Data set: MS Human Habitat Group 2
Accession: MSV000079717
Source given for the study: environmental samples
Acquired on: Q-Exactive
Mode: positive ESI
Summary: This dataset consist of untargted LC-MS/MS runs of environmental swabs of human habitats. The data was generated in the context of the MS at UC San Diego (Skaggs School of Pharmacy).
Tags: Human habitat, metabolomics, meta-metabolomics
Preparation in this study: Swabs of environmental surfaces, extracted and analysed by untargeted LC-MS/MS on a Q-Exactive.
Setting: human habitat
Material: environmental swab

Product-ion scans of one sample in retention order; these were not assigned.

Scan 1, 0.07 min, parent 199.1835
81.0711  322; 83.0868  292; 93.0712  279
95.0505  436; 95.0868  258; 100.0761  822
107.0869  254; 169.0516  320; 181.0861  435
199.1810  999

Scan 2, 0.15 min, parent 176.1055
82.0531  382; 83.0614  82; 88.0220  317
94.0539  252; 95.0616  98; 108.0697  220
134.0716  483; 135.0793  999; 161.0833  83
176.1056  764

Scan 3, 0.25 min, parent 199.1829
81.0712  228; 83.0868  353; 93.0711  229
95.0505  219; 97.1026  226; 100.0761  761
114.0564  298; 169.0494  362; 181.0882  315
199.1806  999

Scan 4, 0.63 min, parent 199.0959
93.0703  467; 95.0496  900; 99.0444  815
135.0804  779; 137.0598  483; 139.0753  636
154.0859  551; 155.0703  504; 181.0856  799
199.0945  999

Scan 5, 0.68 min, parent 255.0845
81.0710  216; 84.9610  227; 99.0442  285
109.0662  217; 165.0910  460; 197.0463  207
215.0586  409; 233.0696  304; 237.1144  218
255.0874  999

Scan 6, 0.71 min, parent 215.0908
95.0496  669; 99.0444  858; 107.0858  999
109.0650  622; 125.0962  787; 151.0755  389
167.0702  717; 185.0486  395; 203.0588  463
215.0894  547

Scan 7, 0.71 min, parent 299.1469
85.0297  40; 109.0660  34; 139.0404  36
151.0389  58; 167.0721  52; 169.0495  59
181.0494  92; 241.1087  34; 281.1413  41
299.1454  999

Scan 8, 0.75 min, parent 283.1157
89.0609  84; 99.0454  74; 121.0299  62
121.0411  76; 133.0874  90; 152.0571  167
167.0721  78; 239.1491  109; 267.1376  63
283.1151  999

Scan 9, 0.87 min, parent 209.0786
95.0495  48; 105.0337  71; 109.0651  49
121.0649  54; 149.0598  185; 167.0702  999
181.0854  68; 187.0276  84; 193.0858  48
209.0785  410

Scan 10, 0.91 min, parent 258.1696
81.0713  182; 84.0822  963; 123.1186  410
130.0881  729; 143.1086  203; 162.0825  235
171.0880  999; 180.0934  624; 196.1727  478
242.1792  181

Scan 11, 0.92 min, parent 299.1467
99.0452  29; 109.0663  37; 167.0715  27
171.0878  51; 206.0739  42; 217.0770  31
241.1092  53; 281.1083  27; 281.1407  74
299.1458  999

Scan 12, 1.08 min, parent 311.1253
84.9603  141; 114.0916  122; 188.0592  93
198.0434  138; 216.0542  999; 217.0574  84
234.0647  234; 266.1908  58

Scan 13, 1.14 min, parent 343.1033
85.0297  49; 97.0289  86; 105.0349  80
114.0930  59; 140.0484  52; 163.0752  116
181.0495  999; 182.0531  135

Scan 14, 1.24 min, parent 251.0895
93.0712  124; 95.0504  194; 99.0453  172
109.0660  123; 121.0409  136; 123.0821  168
193.0838  289; 229.0418  189; 235.1085  543
251.0930  999

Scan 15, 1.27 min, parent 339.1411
87.0452  23; 181.0862  79; 184.1693  132
185.1754  26; 190.0984  36; 208.1081  202
281.1020  25; 321.1372  34; 323.1521  93
339.1414  999

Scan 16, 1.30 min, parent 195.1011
89.0602  276; 107.0858  484; 109.0651  313
135.0441  286; 135.0803  408; 137.0597  463
149.0960  416; 151.0753  298; 177.0909  325
195.1037  999

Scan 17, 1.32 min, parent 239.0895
89.0603  290; 95.0496  258; 99.0446  289
109.0651  194; 123.0806  202; 179.0702  252
181.0855  288; 193.0859  196; 221.0802  299
239.0888  999

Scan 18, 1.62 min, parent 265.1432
119.0857  608; 135.0805  890; 159.1168  583
161.0960  632; 165.0909  568; 175.0753  999
187.1116  679; 201.1273  573; 203.1066  810
247.1328  754

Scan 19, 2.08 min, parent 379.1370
167.0703  136; 179.0703  248; 181.0495  863
181.0881  160; 182.0530  108; 207.0651  999
208.0715  159; 241.0856  68; 301.1118  109
333.1328  154

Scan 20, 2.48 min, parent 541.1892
151.0752  43; 181.0494  999; 181.0880  42
182.0528  109; 209.0807  46; 219.1013  110
289.1066  67; 331.1537  52

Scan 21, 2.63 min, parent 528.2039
155.0701  43; 181.0493  999; 182.0528  112
199.0599  83; 325.0913  80; 343.1019  61

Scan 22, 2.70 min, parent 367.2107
99.0444  66; 148.0503  53; 218.1285  409
236.1390  999; 237.1425  87; 315.0855  119
349.2008  57; 367.2092  944

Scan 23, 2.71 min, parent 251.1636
93.0703  779; 111.0807  544; 123.0805  608
125.0962  572; 133.1012  690; 151.1116  470
169.1222  900; 175.1116  484; 233.1533  469
251.1675  999

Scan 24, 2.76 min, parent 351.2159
99.0444  194; 109.0651  120; 123.0805  139
125.0962  153; 149.0960  125; 183.1016  149
195.1013  116; 293.1734  191; 333.2109  146
351.2198  999

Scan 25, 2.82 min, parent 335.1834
93.0702  29; 95.0495  29; 99.0444  44
107.0857  33; 109.0651  51; 123.0805  33
127.0391  35; 251.1251  52; 317.1776  29
335.1823  999

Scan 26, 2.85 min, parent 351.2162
99.0445  113; 107.0494  152; 109.0651  83
123.0805  85; 125.0962  94; 268.0959  150
293.1768  133; 333.1721  106; 335.2245  132
351.2193  999

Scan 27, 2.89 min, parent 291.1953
95.0860  686; 99.0445  999; 107.0858  705
109.0651  849; 123.0806  889; 125.0962  761
127.1118  853; 139.0388  614; 163.1116  716
275.1056  684

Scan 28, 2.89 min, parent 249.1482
93.0703  293; 99.0445  283; 107.0858  312
109.0650  309; 145.1010  364; 163.1116  474
189.1273  284; 191.1063  336; 233.1534  297
249.1508  999

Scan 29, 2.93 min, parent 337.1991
95.0496  53; 99.0445  80; 109.0651  72
111.0807  48; 123.0807  59; 125.0962  70
135.0805  53; 149.0961  47; 153.0908  62
337.1979  999

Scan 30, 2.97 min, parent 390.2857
99.0445  47; 107.0859  40; 125.0962  60
149.0233  999; 150.0267  56; 167.0338  107
291.1951  47; 309.2057  52

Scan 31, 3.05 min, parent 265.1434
93.0704  349; 95.0495  393; 99.0444  608
107.0858  357; 109.0650  439; 123.0805  378
209.1171  368; 249.1155  355; 249.1519  498
265.1417  999

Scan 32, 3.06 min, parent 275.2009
95.0860  630; 99.0445  669; 107.0859  714
109.1015  648; 123.0806  839; 133.1012  647
135.0805  919; 147.1170  644; 149.0960  999
275.2050  754

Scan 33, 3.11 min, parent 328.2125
95.0860  596; 99.0445  999; 107.0858  862
109.0652  616; 123.0806  847; 125.0962  982
127.1119  747; 155.1066  919; 183.1016  823
189.1274  692

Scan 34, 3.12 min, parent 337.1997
95.0496  48; 95.0860  47; 99.0446  64
107.0858  53; 109.0651  76; 111.0806  52
125.0962  57; 135.0804  50; 153.0911  46
337.1979  999

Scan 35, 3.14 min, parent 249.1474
85.0653  253; 93.0704  199; 99.0445  240
105.0703  209; 109.0651  288; 123.0806  181
131.0858  194; 145.1011  224; 191.1065  193
249.1502  999

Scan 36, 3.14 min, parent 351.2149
93.0704  37; 99.0444  69; 107.0858  43
109.0650  64; 123.0806  47; 125.0961  49
149.0960  40; 293.1720  65; 333.2099  46
351.2199  999

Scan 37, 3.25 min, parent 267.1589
95.0860  464; 99.0444  865; 107.0860  422
109.0651  538; 123.0806  495; 191.1064  464
209.1171  786; 231.1378  444; 249.1480  740
267.1573  999

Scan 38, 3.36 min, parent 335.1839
85.0654  70; 93.0704  59; 95.0859  64
99.0444  79; 107.0860  84; 109.0651  81
123.0807  82; 125.0962  100; 151.1118  58
335.1827  999

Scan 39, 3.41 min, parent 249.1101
93.0704  147; 99.0445  150; 109.0652  118
131.0856  109; 133.1027  108; 135.0807  109
145.1011  122; 149.0961  108; 191.1068  113
249.1139  999

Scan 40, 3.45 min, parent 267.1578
93.0703  503; 95.0860  507; 99.0445  847
101.0601  546; 107.0858  635; 121.1014  548
123.0805  551; 209.1172  759; 249.1480  808
267.1618  999

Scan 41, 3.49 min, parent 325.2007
93.0703  509; 95.0859  532; 97.0652  517
99.0445  761; 107.0859  558; 109.0651  564
123.0807  657; 125.0962  615; 163.1118  599
325.2038  999

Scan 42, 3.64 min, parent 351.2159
99.0444  322; 101.0600  166; 107.0858  179
125.0962  221; 149.0961  167; 183.1016  249
209.1171  196; 293.1744  214; 333.2053  229
351.2141  999

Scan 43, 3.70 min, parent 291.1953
81.0705  797; 95.0860  845; 99.0445  971
107.0859  991; 109.0651  778; 119.0856  784
123.0806  942; 149.0962  999; 273.1889  793
275.2047  762

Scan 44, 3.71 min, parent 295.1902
93.0703  589; 95.0860  658; 99.0444  667
107.0858  631; 109.0651  599; 123.0807  517
125.0962  999; 127.0755  546; 209.1172  646
295.1934  557

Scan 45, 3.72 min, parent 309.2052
99.0445  631; 109.0650  300; 123.0806  303
125.0961  255; 127.1118  432; 163.1116  279
205.1222  999; 223.1328  728; 291.1945  605
309.2090  541

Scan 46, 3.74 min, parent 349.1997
93.0703  38; 99.0445  62; 107.0858  35
123.0807  40; 125.0962  61; 149.0961  32
167.1064  33; 183.1018  33; 333.2054  59
349.1983  999

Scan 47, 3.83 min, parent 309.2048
93.0703  678; 99.0444  994; 107.0859  901
109.0650  635; 123.0806  805; 125.0962  922
127.1119  676; 151.1116  631; 291.1946  962
309.2091  999

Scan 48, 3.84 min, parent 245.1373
81.0704  152; 83.0860  262; 97.1016  790
107.0858  243; 109.1016  151; 124.0870  407
125.0962  999; 171.1020  186; 189.1120  804
227.1309  173

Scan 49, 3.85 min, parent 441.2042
95.0497  92; 95.0860  85; 99.0446  117
107.0857  92; 109.0652  83; 111.0808  73
123.0806  76; 125.0963  88; 153.0910  76
441.2079  999

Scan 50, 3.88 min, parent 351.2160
93.0703  100; 95.0859  128; 99.0445  167
107.0859  144; 109.0652  110; 123.0807  122
125.0964  133; 209.1167  107; 333.2112  110
351.2142  999

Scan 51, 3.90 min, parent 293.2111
81.0705  812; 93.0704  757; 95.0861  999
99.0445  927; 107.0859  967; 123.0806  948
125.0963  839; 127.1119  741; 151.1117  759
277.2205  740

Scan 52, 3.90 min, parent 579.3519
83.0507  42; 95.0861  44; 109.0665  49
125.0979  73; 137.0615  43; 167.0703  67
463.2704  78; 521.3134  48; 561.3437  47
579.3518  999

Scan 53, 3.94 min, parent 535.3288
107.0858  36; 109.0651  34; 125.0962  51
137.0598  35; 309.1668  47; 335.1816  45
419.2450  40; 477.2846  50; 517.3182  42
535.3279  999

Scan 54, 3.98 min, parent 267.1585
81.0705  269; 93.0704  305; 95.0860  272
99.0445  418; 107.0858  315; 109.0651  261
209.1170  433; 231.1379  304; 249.1480  352
267.1568  999

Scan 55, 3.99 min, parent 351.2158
93.0704  106; 95.0860  103; 99.0444  110
107.0859  102; 109.0651  88; 111.0807  74
123.0806  108; 125.0964  81; 183.1040  73
351.2142  999

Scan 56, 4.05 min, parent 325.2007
81.0705  685; 93.0704  672; 95.0860  999
99.0444  725; 107.0859  881; 109.0650  757
123.0808  734; 125.0963  874; 153.0909  641
291.1996  781

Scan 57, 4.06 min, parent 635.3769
95.0495  76; 99.0444  69; 107.0861  92
109.0651  68; 125.0963  152; 153.0911  97
189.1120  85; 227.1272  136; 251.1250  84
635.3781  999

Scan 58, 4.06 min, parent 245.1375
81.0704  164; 83.0861  213; 97.1016  786
107.0859  231; 115.0757  132; 124.0871  434
125.0962  999; 171.1019  175; 189.1120  741
227.1274  148

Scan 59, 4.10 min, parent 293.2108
81.0704  510; 93.0703  642; 95.0496  759
95.0859  690; 99.0808  574; 107.0858  748
123.0806  551; 151.1116  999; 209.1170  595
275.2048  537

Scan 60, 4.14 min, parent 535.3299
107.0858  54; 109.0651  48; 123.0804  45
125.0961  78; 137.0595  45; 335.1821  68
393.2262  45; 419.2409  59; 477.2827  77
535.3276  999
